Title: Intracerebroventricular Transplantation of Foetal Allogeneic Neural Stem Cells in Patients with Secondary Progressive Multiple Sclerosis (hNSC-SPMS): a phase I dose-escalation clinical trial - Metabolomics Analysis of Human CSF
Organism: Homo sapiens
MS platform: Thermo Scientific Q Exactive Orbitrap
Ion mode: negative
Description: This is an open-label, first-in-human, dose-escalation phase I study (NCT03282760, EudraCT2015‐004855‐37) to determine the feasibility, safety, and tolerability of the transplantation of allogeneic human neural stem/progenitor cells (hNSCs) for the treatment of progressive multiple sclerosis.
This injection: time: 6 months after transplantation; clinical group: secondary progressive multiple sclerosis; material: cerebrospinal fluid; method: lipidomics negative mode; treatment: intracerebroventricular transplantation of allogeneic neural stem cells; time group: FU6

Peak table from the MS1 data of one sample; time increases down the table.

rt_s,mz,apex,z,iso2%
275,295.2282,6.6e3,-,-
275,222.9520,2.0e4,-,-
275,250.1562,8.9e3,-,-
275,161.9127,8.6e3,-,-
275,581.1406,7.2e3,-,-
276,574.1102,1.0e4,-,-
276,353.2005,9.5e3,-,-
276,200.1287,7.6e3,-,-
276,238.9689,7.2e3,-,-
276,210.9310,1.1e4,-,-
276,243.1602,8.8e3,-,-
276,177.9673,6.8e3,-,-
276,302.1481,1.6e4,-,-
276,464.2375,1.1e4,-,-
276,1027.8961,9.3e3,-,-
276,441.2535,8.3e3,-,-
276,195.0771,6.9e3,-,-
277,357.1416,1.3e4,-,-
277,243.1795,1.1e4,-,-
277,187.1333,8.7e3,-,-
277,205.9973,8.7e3,-,-
277,479.2556,1.5e4,-,-
277,365.2188,1.1e4,-,-
277,292.0257,1.1e4,-,-
277,413.2224,9.9e3,-,-
277,257.1759,9.5e3,-,-
277,283.2283,9.5e3,-,-
277,146.8657,7.5e3,-,-
277,267.2331,7.4e3,-,-
278,497.1678,1.0e4,-,-
278,743.3805,8.9e3,-,-
278,659.3231,7.9e3,-,-
278,615.2967,1.1e4,-,-
278,231.1431,9.8e3,-,-
279,197.9297,1.3e4,-,-
279,367.3585,1.0e4,-,-
279,225.9263,7.3e4,-,-
279,535.4126,1.3e4,-,-
279,385.1728,9.8e3,-,-
279,655.1596,8.6e3,-,-
279,215.0925,8.3e3,-,-
279,126.0548,8.2e3,-,-
279,191.0820,8.0e3,-,-
279,330.2917,7.8e3,-,-
280,719.3445,1.8e4,-,-
280,359.1503,1.2e4,-,-
280,245.8949,1.1e4,-,-
280,680.5504,1.0e4,-,-
280,261.1458,1.1e4,-,-
280,403.0005,1.6e4,-,-
280,582.1056,6.3e3,-,-
281,163.8394,1.4e4,-,-
281,250.1450,7.8e3,-,-
281,227.9731,7.4e3,-,-
281,243.8994,2.5e4,-,-
281,168.9133,1.7e4,-,-
281,279.0396,1.2e4,-,-
281,633.0358,8.0e3,-,-
282,192.9581,1.1e5,-,-
282,205.9614,2.8e4,-,-
282,192.9943,1.5e4,-,-
282,165.8365,1.5e4,-,-
282,189.8609,1.5e4,-,-
282,336.9678,1.3e4,-,-
282,322.9523,1.3e4,-,-
282,554.3469,1.2e4,-,-
282,205.9973,1.1e4,-,-
282,176.9803,8.9e4,1,43
282,219.9773,7.3e4,-,-
282,329.0220,5.1e4,1,25
282,224.0325,4.6e4,-,-
282,194.9551,3.6e4,-,-
282,360.9770,3.1e4,-,-
282,334.9702,2.8e4,-,-
282,178.9423,2.8e4,-,-
282,330.9838,2.7e4,-,-
282,162.9645,2.4e4,-,-
282,320.9547,2.3e4,-,-
282,361.9899,2.1e4,-,-
282,394.9819,1.8e4,-,-
282,364.9888,1.8e4,-,-
282,347.9740,1.5e4,-,-
282,304.9783,1.2e4,-,-
282,350.9483,1.2e4,-,-
282,346.0122,9.9e3,-,-
283,344.9995,8.5e4,1,-
283,374.9927,7.1e4,-,-
283,203.9995,5.6e4,-,-
283,220.9957,4.9e4,-,-
283,222.9768,4.5e4,-,-
283,159.0141,2.9e4,-,-
283,379.0043,2.8e4,1,-
283,427.0021,1.4e4,-,-
283,315.0065,1.4e4,-,-
283,247.0137,1.4e4,-,-
283,376.9879,1.4e4,-,-
283,220.0139,1.1e4,-,-
283,279.0758,1.1e4,-,-
283,212.9475,1.1e4,-,-
283,174.0013,1.1e4,-,-
283,392.9658,9.8e3,-,-
283,320.9908,9.1e3,-,-
283,224.9739,7.5e3,-,-
283,237.9924,4.2e4,-,-
283,238.9898,4.0e4,-,-
283,157.0348,3.2e4,-,-
283,441.0180,2.3e4,-,-
283,243.9531,2.1e4,-,-
283,341.1095,1.5e4,-,-
283,425.0408,1.4e4,-,-
283,259.1218,1.2e4,-,-
283,289.0069,1.2e4,-,-
283,171.0142,1.2e4,-,-
283,274.9621,1.2e4,-,-
283,232.9979,8.9e3,-,-
283,378.9864,8.0e3,-,-
283,299.0066,8.3e4,-,-
283,269.0133,5.7e4,-,-
283,284.9910,3.6e4,-,-
283,400.9990,2.9e4,-,-
283,194.9813,2.7e4,-,-
283,318.9942,2.6e4,-,-
283,254.9487,2.5e4,-,-
283,351.0166,2.3e4,-,-
283,303.0228,2.1e4,-,-
283,366.9944,1.7e4,-,-
283,386.9832,1.7e4,-,-
283,194.9279,1.4e4,-,-
283,258.9845,1.2e4,-,-
283,434.2186,1.2e4,-,-
283,168.0019,9.7e3,-,-
284,305.0234,5.7e4,-,-
284,365.0321,4.0e4,-,-
284,238.8918,3.6e4,-,-
284,381.0105,2.8e4,-,-
284,178.9500,2.6e4,-,-
284,325.0171,2.3e4,-,-
284,260.8739,2.2e4,-,-
284,260.9539,2.2e4,-,-
284,127.0001,1.9e4,-,-
284,172.9572,1.9e4,-,-
284,142.0192,1.8e4,-,-
284,154.9464,1.7e4,-,-
284,215.0047,1.7e4,-,-
284,161.0096,1.6e4,-,-
284,311.0016,1.6e4,-,-
284,407.0203,1.6e4,-,-
284,196.9939,1.5e4,-,-
284,238.9690,1.4e4,-,-
284,174.9539,1.4e4,-,-
284,393.0047,1.3e4,-,-
284,373.0109,1.2e4,-,-
284,243.0138,1.2e4,-,-
284,316.9792,1.0e4,-,-
284,448.9976,9.9e3,-,-
284,171.0267,8.6e3,-,-
284,727.1091,7.7e3,-,-
284,141.0522,3.8e4,-,-
284,200.9446,3.2e4,-,-
284,282.9485,1.9e4,-,-
284,291.0079,1.9e4,-,-
284,448.0827,9.0e3,-,-
285,156.9801,1.6e4,-,-
285,199.0972,9.2e3,-,-
285,243.1351,8.2e3,-,-
285,159.9747,3.6e4,-,-
285,253.1196,6.4e3,-,-
286,223.3765,1.7e4,-,-
286,238.1198,6.4e3,-,-
286,263.0127,9.5e3,-,-
286,240.1605,8.9e3,-,-
286,286.2027,7.4e3,-,-
286,222.1135,6.6e3,-,-
287,345.0158,1.6e4,-,-
287,431.0329,1.2e4,-,-
287,281.1874,1.1e4,-,-
287,226.1082,1.0e4,-,-
287,449.0617,8.8e3,-,-
287,231.1431,8.6e3,-,-
287,232.1554,8.6e3,-,-
287,266.1514,8.4e3,-,-
287,227.1286,7.5e3,-,-
287,179.0931,7.0e3,-,-
287,263.1404,6.2e3,-,-
287,327.1930,5.9e3,-,-
287,276.8747,1.2e4,-,-
287,300.0441,9.9e3,-,-
287,314.9689,8.5e3,-,-
287,130.0861,8.4e3,-,-
287,492.9910,8.4e3,-,-
287,543.1197,7.4e3,-,-
287,247.0178,1.8e4,-,-
287,582.1045,1.4e4,-,-
287,411.0240,1.3e4,-,-
287,352.9822,1.1e4,-,-
287,392.0742,1.1e4,-,-
287,747.1367,9.4e3,-,-
287,298.2472,9.1e3,-,-
287,433.1208,8.6e3,-,-
287,341.2083,8.2e3,-,-
